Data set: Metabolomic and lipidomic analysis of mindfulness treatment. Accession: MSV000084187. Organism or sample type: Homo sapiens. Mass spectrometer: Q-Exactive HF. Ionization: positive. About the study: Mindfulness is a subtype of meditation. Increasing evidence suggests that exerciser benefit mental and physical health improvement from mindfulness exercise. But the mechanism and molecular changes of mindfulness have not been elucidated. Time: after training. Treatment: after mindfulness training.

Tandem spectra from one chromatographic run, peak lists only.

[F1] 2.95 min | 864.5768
| M/Z | Relative |
| ---: | ---: |
| 86.0971 | 22 |
| 125.0001 | 11 |
| 184.0732 | 100 |
| 208.8768 | 10 |
| 828.5588 | 4 |
| 846.5594 | 8 |
| 864.5654 | 4 |

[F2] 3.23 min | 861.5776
| M/Z | Relative |
| ---: | ---: |
| 86.0970 | 52 |
| 139.0387 | 7 |
| 146.9816 | 8 |
| 184.0736 | 45 |
| 185.0774 | 7 |
| 219.1740 | 100 |
| 324.1201 | 5 |
| 360.2725 | 6 |
| 574.9966 | 6 |
| 677.4673 | 8 |
| 678.4796 | 72 |
| 746.9845 | 5 |
| 766.7261 | 6 |
| 802.4700 | 19 |

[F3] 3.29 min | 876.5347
| M/Z | Relative |
| ---: | ---: |
| 71.0735 | 7 |
| 86.0969 | 66 |
| 124.9999 | 13 |
| 146.9818 | 11 |
| 184.0731 | 100 |
| 206.9653 | 13 |
| 693.4685 | 62 |
| 817.4585 | 21 |
| 876.5331 | 62 |

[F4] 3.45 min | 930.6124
| M/Z | Relative |
| ---: | ---: |
| 147.1167 | 6 |
| 159.0801 | 4 |
| 215.1428 | 6 |
| 223.0516 | 33 |
| 241.0624 | 6 |
| 271.2059 | 8 |
| 279.1140 | 14 |
| 335.1754 | 7 |
| 397.0584 | 3 |
| 433.1508 | 5 |
| 453.1220 | 10 |
| 509.1851 | 19 |
| 565.2465 | 12 |
| 621.3099 | 100 |

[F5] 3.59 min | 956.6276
| M/Z | Relative |
| ---: | ---: |
| 147.1164 | 9 |
| 159.0804 | 3 |
| 215.1426 | 8 |
| 223.0516 | 33 |
| 241.0611 | 6 |
| 271.2051 | 9 |
| 279.1143 | 12 |
| 335.1765 | 4 |
| 397.0612 | 3 |
| 433.1549 | 8 |
| 453.1207 | 10 |
| 509.1840 | 23 |
| 565.2480 | 12 |
| 621.3099 | 100 |

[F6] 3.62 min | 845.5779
| M/Z | Relative |
| ---: | ---: |
| 163.1111 | 24 |
| 179.1063 | 49 |
| 184.0736 | 10 |
| 219.1742 | 100 |
| 364.1849 | 3 |
| 470.2284 | 4 |
| 526.2900 | 3 |
| 688.3954 | 8 |
| 845.5803 | 37 |

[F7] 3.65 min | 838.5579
| M/Z | Relative |
| ---: | ---: |
| 86.0969 | 19 |
| 125.0000 | 11 |
| 184.0731 | 100 |
| 802.5338 | 3 |
| 820.5483 | 5 |

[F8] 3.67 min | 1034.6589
| M/Z | Relative |
| ---: | ---: |
| 147.1164 | 7 |
| 223.0517 | 27 |
| 256.2269 | 7 |
| 271.2047 | 7 |
| 279.1137 | 14 |
| 413.2638 | 12 |
| 414.2685 | 9 |
| 433.1508 | 8 |
| 453.1195 | 9 |
| 509.1844 | 16 |
| 565.2477 | 4 |
| 621.3100 | 100 |
| 643.2886 | 11 |
| 644.2958 | 13 |

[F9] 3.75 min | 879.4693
| M/Z | Relative |
| ---: | ---: |
| 184.0730 | 20 |
| 351.9875 | 4 |
| 443.4265 | 5 |
| 503.6723 | 5 |
| 879.4645 | 100 |

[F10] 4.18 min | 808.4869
| M/Z | Relative |
| ---: | ---: |
| 86.0970 | 18 |
| 125.0001 | 4 |
| 184.0732 | 100 |
| 203.1428 | 5 |
| 219.1741 | 23 |
| 260.1622 | 8 |
| 329.1462 | 4 |
| 372.1519 | 36 |
| 590.3184 | 17 |
| 605.5925 | 3 |
| 790.5536 | 10 |
| 808.4776 | 34 |

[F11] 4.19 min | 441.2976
| M/Z | Relative |
| ---: | ---: |
| 101.0158 | 4 |
| 206.1647 | 5 |
| 207.0549 | 15 |
| 207.0789 | 17 |
| 441.2936 | 100 |

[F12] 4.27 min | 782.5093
| M/Z | Relative |
| ---: | ---: |
| 161.0961 | 3 |
| 184.0735 | 13 |
| 203.1428 | 8 |
| 217.1584 | 13 |
| 219.1741 | 100 |
| 260.1644 | 49 |
| 303.1698 | 12 |
| 346.1757 | 20 |
| 564.3431 | 10 |
| 782.5010 | 8 |

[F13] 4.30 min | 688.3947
| M/Z | Relative |
| ---: | ---: |
| 137.0594 | 4 |
| 147.0800 | 7 |
| 163.1115 | 79 |
| 179.1066 | 21 |
| 203.1422 | 5 |
| 219.1741 | 100 |

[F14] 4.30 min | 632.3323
| M/Z | Relative |
| ---: | ---: |
| 137.0597 | 3 |
| 147.0804 | 10 |
| 163.1115 | 100 |
| 179.1064 | 14 |

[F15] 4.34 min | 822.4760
| M/Z | Relative |
| ---: | ---: |
| 86.0967 | 3 |
| 152.0065 | 3 |
| 164.0065 | 9 |
| 184.0732 | 19 |
| 203.1430 | 6 |
| 219.1742 | 49 |
| 241.1547 | 4 |
| 270.1835 | 2 |
| 282.1464 | 3 |
| 325.1532 | 10 |
| 368.1573 | 14 |
| 386.1686 | 4 |
| 586.3266 | 5 |
| 822.4870 | 100 |

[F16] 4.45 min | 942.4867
| M/Z | Relative |
| ---: | ---: |
| 111.0874 | 5 |
| 152.0070 | 28 |
| 219.1739 | 47 |
| 241.1572 | 9 |
| 370.1744 | 30 |
| 588.3418 | 8 |
| 806.5068 | 100 |

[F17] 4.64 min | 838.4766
| M/Z | Relative |
| ---: | ---: |
| 86.0969 | 22 |
| 125.0000 | 10 |
| 184.0732 | 100 |
| 207.2396 | 6 |
| 838.4764 | 25 |

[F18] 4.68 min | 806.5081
| M/Z | Relative |
| ---: | ---: |
| 86.0971 | 20 |
| 124.9999 | 8 |
| 152.0066 | 64 |
| 184.0733 | 85 |
| 185.0766 | 11 |
| 203.1430 | 14 |
| 219.1742 | 100 |
| 241.1564 | 24 |
| 370.1734 | 44 |
| 588.3408 | 12 |
| 806.5065 | 83 |

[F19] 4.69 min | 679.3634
| M/Z | Relative |
| ---: | ---: |
| 59.0611 | 100 |
| 99.9310 | 6 |
| 202.8607 | 6 |
| 206.7941 | 11 |
| 206.8179 | 36 |
| 247.2633 | 5 |
| 443.7534 | 5 |

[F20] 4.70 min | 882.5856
| M/Z | Relative |
| ---: | ---: |
| 86.0968 | 18 |
| 124.9999 | 7 |
| 146.9512 | 4 |
| 160.8656 | 3 |
| 184.0731 | 100 |
| 458.1365 | 3 |

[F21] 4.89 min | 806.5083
| M/Z | Relative |
| ---: | ---: |
| 86.0970 | 19 |
| 124.9998 | 10 |
| 152.0065 | 14 |
| 184.0732 | 100 |
| 185.0771 | 20 |
| 186.0779 | 5 |
| 203.1428 | 3 |
| 219.1744 | 23 |
| 241.1562 | 7 |
| 370.1737 | 13 |
| 806.5168 | 23 |

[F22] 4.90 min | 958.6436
| M/Z | Relative |
| ---: | ---: |
| 147.1167 | 7 |
| 215.1432 | 3 |
| 223.0520 | 26 |
| 241.0609 | 4 |
| 271.2050 | 8 |
| 279.1142 | 14 |
| 433.1518 | 4 |
| 453.1229 | 10 |
| 509.1836 | 25 |
| 565.2454 | 11 |
| 621.3098 | 100 |

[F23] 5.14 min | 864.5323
| M/Z | Relative |
| ---: | ---: |
| 86.0968 | 58 |
| 125.0000 | 6 |
| 146.9816 | 28 |
| 184.0732 | 100 |
| 193.0480 | 4 |
| 223.7665 | 3 |
| 223.7967 | 3 |
| 227.2763 | 4 |
| 267.1633 | 4 |
| 613.4814 | 91 |
| 681.4996 | 6 |
| 737.4655 | 17 |
| 796.5437 | 78 |
| 804.5337 | 5 |

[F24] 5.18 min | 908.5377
| M/Z | Relative |
| ---: | ---: |
| 107.1164 | 3 |
| 184.0726 | 12 |
| 203.1426 | 14 |
| 216.0989 | 12 |
| 219.1742 | 100 |
| 248.1637 | 4 |
| 285.2719 | 4 |
| 356.1575 | 5 |
| 384.1505 | 25 |
| 472.2050 | 51 |
| 546.2549 | 4 |
| 690.3711 | 12 |
| 908.5370 | 87 |

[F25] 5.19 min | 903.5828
| M/Z | Relative |
| ---: | ---: |
| 69.0706 | 5 |
| 97.0652 | 30 |
| 167.1165 | 3 |
| 168.8504 | 4 |
| 184.0739 | 3 |
| 193.1735 | 3 |
| 205.1586 | 28 |
| 219.1744 | 100 |
| 278.1819 | 3 |
| 334.1758 | 7 |
| 552.3422 | 25 |
| 690.8396 | 4 |
| 794.2904 | 4 |
| 866.2846 | 4 |

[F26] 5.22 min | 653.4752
| M/Z | Relative |
| ---: | ---: |
| 62.9420 | 4 |
| 73.9616 | 5 |
| 119.0856 | 11 |
| 422.7107 | 6 |
| 653.4760 | 100 |

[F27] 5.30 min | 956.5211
| M/Z | Relative |
| ---: | ---: |
| 86.0971 | 27 |
| 104.8587 | 4 |
| 146.9818 | 21 |
| 148.0687 | 4 |
| 191.1632 | 4 |
| 312.3596 | 4 |
| 433.6916 | 4 |
| 637.4792 | 100 |
| 698.6131 | 4 |
| 761.4688 | 18 |
| 818.6324 | 4 |
| 820.5452 | 84 |

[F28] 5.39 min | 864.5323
| M/Z | Relative |
| ---: | ---: |
| 81.0533 | 4 |
| 86.0969 | 56 |
| 94.8609 | 4 |
| 146.9818 | 44 |
| 184.0735 | 73 |
| 233.7869 | 5 |
| 371.0711 | 5 |
| 613.4804 | 100 |
| 681.5005 | 6 |
| 737.4763 | 8 |
| 796.5472 | 75 |

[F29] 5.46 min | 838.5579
| M/Z | Relative |
| ---: | ---: |
| 86.0970 | 23 |
| 124.9998 | 10 |
| 184.0733 | 100 |
| 838.5576 | 12 |

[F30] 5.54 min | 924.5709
| M/Z | Relative |
| ---: | ---: |
| 71.9173 | 4 |
| 103.8629 | 4 |
| 203.1426 | 8 |
| 208.8635 | 5 |
| 208.8835 | 19 |
| 216.0992 | 6 |
| 219.1739 | 86 |
| 242.0780 | 7 |
| 328.0916 | 15 |
| 384.1524 | 7 |
| 459.2887 | 6 |
| 488.2365 | 37 |
| 706.4023 | 15 |
| 924.5721 | 100 |
